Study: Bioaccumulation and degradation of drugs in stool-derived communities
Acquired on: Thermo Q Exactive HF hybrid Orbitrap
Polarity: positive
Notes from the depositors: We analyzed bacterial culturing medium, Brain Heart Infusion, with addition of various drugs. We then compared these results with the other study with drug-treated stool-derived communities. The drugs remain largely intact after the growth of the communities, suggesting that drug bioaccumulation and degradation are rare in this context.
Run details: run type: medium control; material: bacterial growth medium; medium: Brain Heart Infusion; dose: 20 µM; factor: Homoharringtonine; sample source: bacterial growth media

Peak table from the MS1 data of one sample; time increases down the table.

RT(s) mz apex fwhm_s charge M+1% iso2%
30 407.946 5.7e5 4 - - -
30 133.105 5.7e5 14 - - -
30 338.342 4.8e5 7 - - -
30 442.984 4.3e5 3 - - -
30 120.066 4.0e5 6 - - -
30 218.154 3.5e5 7 - - -
30 127.039 3.4e5 7 - - -
30 301.176 1.4e6 3 - - -
30 194.129 1.1e6 7 - - -
30 297.053 6.9e5 5 - - -
30 342.931 5.3e5 2 - - -
30 197.001 4.2e6 3 - - -
30 155.974 1.5e6 2 - - -
30 303.043 1.1e6 2 - - -
30 340.223 1.1e6 2 - - -
30 199.001 8.2e5 3 - - -
30 173.985 4.9e5 3 - - -
30 156.066 4.3e5 6 - - -
30 228.196 3.7e5 6 - - -
30 458.137 3.4e5 3 - - -
31 164.071 2.8e6 4 1 11 -
31 215.085 1.3e6 7 - - -
31 110.522 9.0e5 4 - - -
31 264.159 7.8e5 2 - - -
31 287.160 6.4e5 4 - - -
31 214.144 6.2e5 5 - - -
31 156.138 3.9e5 3 - - -
31 74.097 3.7e6 12 - - -
31 124.087 3.6e6 13 1 7 20
31 111.020 1.5e6 4 - - -
31 90.055 1.4e6 15 - - -
31 89.507 1.0e6 5 - - -
31 199.189 9.8e5 14 - - -
31 170.081 6.6e5 8 - - -
31 326.207 6.0e5 3 - - -
31 104.071 5.2e5 12 - - -
31 207.124 4.2e5 4 - - -
31 115.059 3.5e5 4 - - -
31 324.064 3.4e5 4 - - -
31 97.515 3.4e5 4 - - -
32 162.066 4.6e6 6 - - -
32 155.082 2.1e6 5 - - -
32 271.202 2.0e6 3 1 16 -
32 121.076 1.9e6 5 - - -
32 326.080 1.8e6 6 - - -
32 116.071 1.4e6 10 - - -
32 109.023 7.4e5 5 - - -
32 158.154 4.2e5 6 - - -
32 182.976 3.5e5 3 - - -
32 444.216 3.5e5 2 - - -
32 370.270 3.3e5 2 - - -
32 269.150 3.3e5 6 - - -
32 257.186 4.1e6 3 1 12 -
32 144.102 2.1e6 6 - - -
32 185.129 2.0e6 4 - - -
32 236.128 1.9e6 4 - - -
32 239.139 1.5e6 3 - - -
32 98.060 1.3e6 6 - - -
32 291.170 8.3e5 4 - - -
32 299.160 8.3e5 3 - - -
32 300.134 8.2e5 3 - - -
32 390.239 7.7e5 3 - - -
32 212.128 6.5e5 3 - - -
32 265.155 6.2e5 3 - - -
32 226.107 6.2e5 3 - - -
32 237.123 5.2e5 6 - - -
32 367.107 4.9e5 5 - - -
32 70.066 3.6e5 6 - - -
32 313.176 3.5e5 5 - - -
32 99.513 3.4e5 4 - - -
33 356.255 3.2e6 3 1 20 -
33 169.097 3.1e6 2 - - -
33 285.144 1.8e6 3 - - -
33 188.128 1.8e6 3 - - -
33 452.183 1.7e6 2 1 17 -
33 112.076 1.6e6 4 - - -
33 227.011 1.5e6 2 - - -
33 275.139 1.4e6 4 1 27 -
33 342.239 1.3e6 3 - - -
33 398.229 1.3e6 3 - - -
33 171.113 1.0e6 3 - - -
33 310.049 1.0e6 1 - - -
33 343.223 8.9e5 2 - - -
33 279.170 8.4e5 2 - - -
33 158.118 7.6e5 4 - - -
33 312.064 7.5e5 2 - - -
33 211.108 6.9e5 3 - - -
33 324.192 6.7e5 3 - - -
33 198.124 6.5e5 7 - - -
33 410.228 5.7e5 2 - - -
33 321.181 5.5e5 3 - - -
33 305.186 4.8e5 4 - - -
33 229.155 4.5e5 2 - - -
33 537.535 4.0e5 7 - - -
33 335.197 3.8e5 4 - - -
33 141.102 3.6e5 4 - - -
33 174.113 3.5e5 2 - - -
33 222.113 3.3e5 5 - - -
33 301.212 2.1e6 2 - - -
33 231.116 1.9e6 7 - - -
33 169.061 1.9e6 2 - - -
33 167.081 1.9e6 3 - - -
33 152.034 1.8e6 2 - - -
33 230.139 1.5e6 4 - - -
33 172.097 1.3e6 5 - - -
33 243.170 1.2e6 3 - - -
33 258.146 1.1e6 5 - - -
33 116.082 1.0e6 2 - - -
33 300.202 1.0e6 2 - - -
33 398.265 8.8e5 2 - - -
33 379.187 7.4e5 2 - - -
33 358.177 7.4e5 3 - - -
33 273.144 6.4e5 4 - - -
33 406.195 5.9e5 2 - - -
33 200.092 5.5e5 4 - - -
33 275.160 5.0e5 2 - - -
33 223.108 5.0e5 3 - - -
33 344.228 4.9e5 2 - - -
33 289.158 4.6e5 2 - - -
33 329.207 4.5e5 2 - - -
33 311.160 4.3e5 4 - - -
33 277.155 4.0e5 2 - - -
33 255.170 3.8e5 3 - - -
33 101.073 3.6e5 2 - - -
33 280.127 3.5e5 6 - - -
33 598.226 3.5e5 2 - - -
33 128.514 3.8e6 2 - - -
33 117.006 3.3e6 2 - - -
33 196.957 3.3e6 4 - - -
33 217.977 3.0e6 3 - - -
33 319.186 2.4e6 5 - - -
33 241.027 1.1e6 2 - - -
33 199.144 1.1e6 3 - - -
33 206.129 8.4e5 6 - - -
33 233.988 7.8e5 2 - - -
33 213.124 4.4e5 3 - - -
34 175.983 2.8e6 3 - - -
34 97.040 2.2e6 5 - - -
34 134.956 1.7e6 3 - - -
34 176.951 1.1e6 2 - - -
34 232.064 8.6e5 2 - - -
34 198.113 8.0e5 3 - - -
34 259.165 4.8e5 3 - - -
34 126.494 4.4e6 3 - - -
34 287.197 4.4e6 4 - - -
34 147.007 3.1e6 2 - - -
34 365.903 2.7e6 3 - - -
34 324.877 1.8e6 7 - - -
34 152.107 9.2e5 4 - - -
34 283.105 5.6e5 1 - - -
34 252.123 4.2e6 4 1 18 -
35 157.026 4.0e6 3 - - -
35 145.986 3.2e6 4 - - -
35 96.048 1.6e6 3 - - -
35 292.103 1.4e6 2 - - -
35 221.973 3.2e6 4 - - -
35 111.056 1.1e6 4 - - -
36 62.990 3.8e6 5 - - -
36 402.890 3.2e6 6 - - -
36 223.968 1.8e6 3 - - -
36 302.521 1.4e6 3 - - -
36 254.965 4.6e6 6 - - -
36 81.015 3.0e6 5 - - -
36 81.004 2.5e6 7 - - -
36 65.994 2.4e6 6 - - -
36 63.007 2.4e6 7 - - -
36 143.990 2.1e6 6 - - -
36 183.995 1.6e6 2 - - -
36 153.993 1.2e6 4 - - -
36 83.017 2.4e6 5 - - -
36 255.963 2.1e6 8 - - -
36 308.134 1.1e6 6 - - -
37 62.019 4.0e6 7 - - -
37 373.007 2.6e6 2 - - -
37 145.490 1.6e6 3 - - -
37 165.501 3.2e6 3 - - -
37 246.931 2.2e6 4 - - -
37 260.956 1.9e6 3 - - -
37 161.027 1.9e6 6 - - -
37 297.963 1.2e6 4 - - -
37 158.063 2.3e6 7 - - -
38 162.077 3.1e6 5 - - -
38 453.307 1.6e6 10 - - -
38 159.039 3.8e6 5 - - -
38 365.903 2.0e6 3 - - -
38 274.184 1.4e6 7 - - -
39 124.076 4.1e6 5 - - -
39 115.050 3.6e6 5 - - -
39 146.060 2.9e6 5 - - -
39 273.181 2.1e6 10 - - -
39 204.123 2.0e6 5 - - -
39 292.104 1.1e6 5 - - -
39 134.956 1.8e6 4 - - -
40 186.076 1.9e6 3 - - -
40 257.963 1.2e6 3 - - -
40 124.087 3.3e6 2 - - -
40 160.097 1.8e6 3 - - -
40 168.102 1.5e6 3 - - -
40 336.167 1.2e6 3 - - -
40 305.171 3.7e6 7 - - -
